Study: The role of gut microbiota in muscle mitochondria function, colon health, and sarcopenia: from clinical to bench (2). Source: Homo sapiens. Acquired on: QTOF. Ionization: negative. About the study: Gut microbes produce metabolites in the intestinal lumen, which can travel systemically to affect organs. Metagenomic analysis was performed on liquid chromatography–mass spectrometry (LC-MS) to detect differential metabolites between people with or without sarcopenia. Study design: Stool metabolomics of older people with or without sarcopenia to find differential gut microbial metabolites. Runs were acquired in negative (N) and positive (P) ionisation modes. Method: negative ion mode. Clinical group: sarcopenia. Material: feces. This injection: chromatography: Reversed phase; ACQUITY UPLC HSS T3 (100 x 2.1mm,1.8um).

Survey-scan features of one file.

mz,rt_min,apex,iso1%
896.492,7.63,1.1e3,47
545.165,7.63,2.4e2,-
571.167,7.64,7.7e2,-
550.110,7.64,5.7e2,-
552.107,7.65,5.5e2,-
578.199,7.65,4.2e2,-
449.290,7.66,1.0e3,-
779.543,7.66,5.0e2,-
573.179,7.66,3.4e2,-
650.864,7.67,2.6e2,-
59.015,7.73,9.9e2,-
201.834,7.73,3.4e2,-
313.238,7.73,9.4e2,-
451.170,7.73,4.8e2,-
240.924,7.73,2.9e2,-
499.330,7.74,8.5e2,-
169.159,7.74,7.0e2,-
293.175,7.74,3.2e2,-
500.335,7.75,5.5e2,-
955.968,7.75,5.4e2,-
472.313,7.75,4.0e2,-
391.284,7.75,3.2e2,-
281.248,7.77,1.1e3,-
451.214,7.77,4.1e2,-
222.830,7.77,3.0e2,-
474.259,7.78,1.0e3,-
176.837,7.78,4.7e2,-
194.928,7.78,4.4e2,-
364.938,7.78,4.0e2,-
178.834,7.78,3.4e2,-
172.142,7.78,3.3e2,-
493.357,7.78,1.1e3,-
447.310,7.78,6.9e2,-
210.999,7.78,3.7e2,-
494.361,7.79,6.2e2,-
241.216,7.80,6.4e2,-
194.956,7.80,3.0e2,-
311.222,7.81,4.4e2,-
143.991,7.81,3.3e2,-
270.974,7.82,4.0e2,-
277.770,7.82,4.0e2,-
201.905,7.83,3.5e2,-
313.237,7.85,1.0e3,-
101.002,7.85,3.7e2,-
260.946,7.85,3.2e2,-
364.937,7.85,3.1e2,-
182.929,7.85,3.1e2,-
243.790,7.86,5.4e2,-
119.947,7.86,4.3e2,-
197.962,7.86,3.0e2,-
211.946,7.87,1.3e3,-
240.924,7.87,3.1e2,-
198.907,7.87,5.6e2,-
497.293,7.87,5.4e2,-
279.766,7.87,3.2e2,-
417.263,7.89,6.4e2,-
427.178,7.89,4.9e2,-
178.834,7.90,3.1e2,-
192.958,7.91,7.8e2,-
210.949,7.92,1.3e3,-
227.165,7.92,1.3e3,-
222.952,7.92,1.3e3,-
515.302,7.92,4.7e2,-
247.892,7.93,4.6e2,-
102.924,7.93,2.3e2,-
241.793,7.94,8.1e2,-
270.974,7.94,3.8e2,-
408.251,7.95,8.8e2,-
172.884,7.95,5.9e2,-
473.217,7.97,3.2e2,-
173.013,7.97,3.1e2,-
220.873,7.97,2.4e2,-
60.988,7.97,2.4e2,-
649.430,7.98,7.5e2,-
536.228,7.98,5.7e2,-
523.238,7.99,1.3e3,-
520.263,7.99,5.6e2,-
625.386,7.99,5.4e2,-
211.000,7.99,3.4e2,-
496.218,8.00,6.0e2,-
284.931,8.00,3.1e2,-
255.196,8.00,2.9e2,-
160.935,8.01,3.7e2,-
499.916,8.01,3.3e2,-
450.261,8.02,1.3e3,25
558.210,8.02,3.5e2,-
551.302,8.02,3.4e2,-
770.861,8.02,3.2e2,-
244.199,8.03,3.6e2,-
243.843,8.05,3.5e2,-
241.181,8.06,7.9e2,-
201.025,8.06,6.6e2,-
218.876,8.07,9.9e2,-
201.904,8.07,3.8e2,-
191.858,8.07,3.4e2,-
173.013,8.07,3.3e2,-
141.017,8.07,1.2e3,-
102.924,8.07,3.1e2,-
375.217,8.08,2.9e2,-
473.218,8.09,3.3e2,-
189.861,8.10,3.6e2,-
391.284,8.11,6.7e2,-
143.991,8.11,2.9e2,-
146.966,8.12,1.3e3,-
499.308,8.12,6.2e2,-
451.305,8.12,5.2e2,-
242.220,8.13,3.9e2,-
476.276,8.13,3.6e2,-
315.252,8.13,3.4e2,-
536.229,8.14,5.1e2,-
602.198,8.14,3.0e2,-
159.939,8.14,2.8e2,-
520.264,8.15,5.2e2,-
899.511,8.15,4.8e2,-
132.900,8.15,3.8e2,-
178.834,8.15,3.4e2,-
496.219,8.16,7.1e2,-
299.165,8.16,6.2e2,-
60.988,8.16,2.7e2,-
160.935,8.17,3.8e2,-
768.861,8.17,3.6e2,-
270.974,8.17,3.1e2,-
138.019,8.18,2.8e2,-
183.175,8.19,4.9e2,-
650.865,8.19,3.7e2,-
191.858,8.19,2.5e2,-
257.211,8.20,2.9e2,-
211.946,8.21,1.0e3,-
309.206,8.22,7.9e2,-
500.912,8.22,3.1e2,-
195.776,8.22,2.4e2,-
201.904,8.22,3.7e2,-
199.902,8.23,6.9e2,-
199.170,8.23,3.7e2,-
279.766,8.24,2.9e2,-
455.126,8.25,2.8e2,-
285.207,8.26,8.7e2,-
473.287,8.27,7.0e2,-
555.222,8.27,3.9e2,-
487.271,8.27,3.8e2,-
576.187,8.28,1.0e3,40
511.233,8.28,6.0e2,-
277.769,8.28,4.0e2,-
847.535,8.28,3.4e2,-
552.125,8.29,1.1e3,26
531.202,8.29,5.6e2,-
573.194,8.29,5.4e2,-
477.228,8.29,4.2e2,-
518.145,8.29,3.9e2,-
556.120,8.29,3.2e2,-
516.149,8.30,5.8e2,-
884.515,8.30,4.4e2,-
422.266,8.31,1.1e3,-
434.266,8.32,1.4e3,27
781.559,8.32,1.3e3,44
132.900,8.33,1.1e3,-
101.925,8.33,3.2e2,-
522.317,8.34,9.9e2,-
599.175,8.34,4.3e2,-
534.302,8.35,8.8e2,48
892.587,8.35,8.3e2,85
534.266,8.35,6.7e2,-
535.266,8.35,6.1e2,-
895.660,8.36,1.1e3,86
315.253,8.36,1.0e3,-
351.230,8.36,4.3e2,-
597.177,8.36,4.3e2,-
453.268,8.36,4.0e2,-
770.861,8.36,3.2e2,-
435.329,8.37,1.2e3,-
494.294,8.37,7.1e2,-
171.139,8.37,6.1e2,-
498.323,8.37,5.3e2,-
378.248,8.37,4.9e2,-
495.299,8.37,4.1e2,-
500.913,8.37,3.2e2,-
285.185,8.37,8.2e2,-
518.338,8.37,6.2e2,-
497.293,8.37,3.8e2,-
496.294,8.37,3.0e2,-
443.167,8.38,6.0e2,-
576.253,8.38,4.9e2,-
365.151,8.38,4.4e2,-
551.303,8.40,3.5e2,-
102.924,8.40,3.4e2,-
449.326,8.41,4.7e2,-
482.292,8.41,3.0e2,-
241.181,8.41,9.1e2,-
257.819,8.41,6.1e2,-
229.181,8.41,3.8e2,-
343.154,8.42,9.3e2,-
244.199,8.42,5.3e2,-
243.790,8.42,4.3e2,-
255.821,8.43,7.1e2,-
219.845,8.43,6.3e2,-
119.947,8.43,3.5e2,-
284.931,8.43,3.0e2,-
241.793,8.44,6.7e2,-
186.158,8.44,2.8e2,-
216.880,8.45,1.0e3,-
277.768,8.45,2.9e2,-
195.933,8.46,4.6e2,-
453.230,8.46,1.1e3,31
141.016,8.46,9.6e2,-
198.907,8.46,4.0e2,-
160.936,8.47,3.7e2,-
552.201,8.48,8.3e2,-
537.256,8.48,6.4e2,-
255.232,8.49,9.6e2,-
449.326,8.49,7.5e2,-
515.303,8.52,7.0e2,-
192.958,8.52,5.7e2,-
210.949,8.53,7.0e2,-
218.876,8.53,6.4e2,-
143.991,8.53,2.9e2,-
225.926,8.54,1.0e3,-
199.902,8.55,5.1e2,-
271.226,8.55,3.3e2,-
172.883,8.56,4.5e2,-
612.258,8.56,3.0e2,-
554.344,8.57,9.2e2,40
557.318,8.57,5.6e2,-
198.907,8.57,3.2e2,-
211.946,8.58,7.8e2,-
60.988,8.58,3.4e2,-
279.767,8.58,2.9e2,-
170.887,8.59,5.4e2,-
277.770,8.60,3.8e2,-
479.244,8.61,4.0e2,-
540.222,8.61,3.7e2,-
119.947,8.61,3.5e2,-
201.025,8.62,5.6e2,-
221.843,8.62,5.0e2,-
515.204,8.62,3.1e2,-
197.906,8.63,1.3e3,-
983.989,8.63,3.2e2,-
500.912,8.63,3.0e2,-
59.015,8.64,6.1e2,-
515.302,8.66,4.2e2,-
908.529,8.68,7.5e2,57
534.280,8.68,5.3e2,-
592.194,8.68,3.8e2,-
927.542,8.69,6.8e2,-
510.235,8.70,5.3e2,-
311.222,8.71,3.7e2,-
197.190,8.72,4.1e2,-
219.845,8.72,3.5e2,-
257.819,8.72,3.1e2,-
255.821,8.73,4.5e2,-
770.861,8.75,2.6e2,-
478.292,8.76,1.3e3,-
247.892,8.76,3.4e2,-
480.308,8.76,1.3e3,22
481.261,8.76,8.4e2,-
204.971,8.76,3.5e2,-
950.576,8.77,7.3e2,55
766.558,8.77,6.1e2,-
493.291,8.77,3.0e2,-
307.203,8.78,1.3e3,-
356.204,8.78,6.4e2,-
497.293,8.78,6.1e2,-
353.230,8.78,5.3e2,-
309.201,8.78,4.6e2,-
311.222,8.78,3.1e2,-
467.245,8.81,6.2e2,-
239.067,8.81,1.3e3,-
551.302,8.82,3.6e2,-
541.226,8.84,4.7e2,-
555.170,8.85,1.1e3,-
933.479,8.85,5.5e2,65
911.498,8.86,4.9e2,-
556.181,8.86,4.9e2,-
540.223,8.86,1.3e3,-
577.154,8.86,5.1e2,-
553.213,8.86,3.0e2,-
458.248,8.87,6.9e2,-
257.819,8.88,3.4e2,-
295.227,8.89,7.1e2,-
195.933,8.89,3.0e2,-
351.253,8.90,3.3e2,-
114.949,8.92,3.8e2,-
768.861,8.92,3.5e2,-
563.270,8.93,5.3e2,-
934.544,8.93,4.9e2,-
983.989,8.93,3.5e2,-
102.924,8.93,3.3e2,-
578.217,8.94,8.9e2,46
281.247,8.94,5.3e2,-
255.821,8.94,3.8e2,-
185.154,8.98,4.2e2,-
234.819,8.98,3.6e2,-
770.861,8.98,3.1e2,-
60.988,8.98,2.8e2,-
211.946,8.99,4.1e2,-
243.790,8.99,3.6e2,-
257.818,8.99,3.5e2,-
154.944,8.99,3.3e2,-
195.933,9.00,4.0e2,-
436.282,9.02,1.4e3,22
638.274,9.02,9.5e2,46
556.316,9.02,9.3e2,-
243.196,9.02,3.6e2,-
199.902,9.03,5.0e2,-
558.313,9.03,3.3e2,-
506.323,9.04,5.5e2,-
239.066,9.06,3.7e2,-
466.292,9.07,7.4e2,-
351.215,9.07,5.1e2,-
255.196,9.07,4.8e2,-
305.189,9.08,4.6e2,-
257.211,9.09,1.2e3,-
471.346,9.10,6.9e2,-
529.220,9.10,3.6e2,-
379.247,9.12,5.5e2,-
375.289,9.13,6.6e2,-
101.002,9.13,4.9e2,-
226.978,9.13,3.2e2,-
211.171,9.15,2.9e2,-
298.246,9.16,4.5e2,-
225.926,9.17,7.1e2,-
211.207,9.19,2.3e2,-
536.311,9.20,4.3e2,-
194.989,9.21,3.0e2,-
138.019,9.21,2.8e2,-
82.954,9.22,3.9e2,-
466.294,9.25,5.1e2,-
465.302,9.26,5.4e2,-
411.266,9.27,8.4e2,-
457.292,9.27,4.3e2,-
253.794,9.27,3.6e2,-
751.585,9.28,7.1e2,-
460.267,9.28,5.9e2,-
380.279,9.29,7.7e2,-
356.235,9.29,7.1e2,-
435.309,9.29,4.1e2,-
331.189,9.29,4.0e2,-
103.977,9.30,8.1e2,-
194.989,9.30,3.4e2,-
201.802,9.30,3.2e2,-
218.876,9.30,2.7e2,-
462.297,9.31,6.0e2,-
406.262,9.31,3.5e2,-
60.988,9.32,3.6e2,-
226.977,9.33,3.1e2,-
143.991,9.33,2.9e2,-
247.170,9.34,4.4e2,-
239.066,9.34,3.7e2,-
241.793,9.34,2.8e2,-
544.315,9.35,6.0e2,-
568.359,9.35,1.2e3,27
626.274,9.35,6.5e2,-
160.935,9.35,2.7e2,-
571.334,9.36,1.1e3,37
494.322,9.36,3.1e2,-
213.186,9.41,1.2e3,-
199.902,9.41,2.8e2,-
373.274,9.45,4.0e2,-
387.229,9.45,4.1e2,-
119.947,9.47,3.7e2,-
199.850,9.48,3.2e2,-
255.790,9.50,3.2e2,-
210.949,9.52,3.0e2,-
612.893,9.55,2.6e2,-
199.170,9.56,9.5e2,-
164.837,9.56,3.2e2,-
194.989,9.58,3.0e2,-
257.211,9.60,6.1e2,-
201.025,9.60,3.4e2,-
138.019,9.62,3.8e2,-
334.163,9.63,1.1e3,-
385.159,9.63,5.3e2,-
307.143,9.63,2.9e2,-
253.793,9.64,5.3e2,-
538.324,9.65,2.9e2,-
160.935,9.67,3.0e2,-
281.248,9.68,9.9e2,-
227.201,9.68,4.9e2,-
222.952,9.68,3.4e2,-
256.845,9.70,2.9e2,-
82.954,9.71,3.5e2,-
342.263,9.72,5.2e2,-
379.314,9.72,3.8e2,-
620.285,9.72,2.7e2,-
405.259,9.73,5.1e2,-
457.291,9.73,5.0e2,-
442.188,9.74,2.6e2,-
212.910,9.74,5.5e2,-
433.246,9.74,5.1e2,-
560.191,9.74,4.6e2,-
515.207,9.74,4.1e2,-
138.891,9.74,3.9e2,-
773.566,9.75,6.1e2,-
345.206,9.76,5.2e2,-
248.903,9.76,3.0e2,-
281.247,9.79,4.8e2,-
213.186,9.79,3.6e2,-
199.850,9.79,3.4e2,-
141.016,9.79,4.5e2,-
612.893,9.80,3.0e2,-
435.233,9.82,3.5e2,-
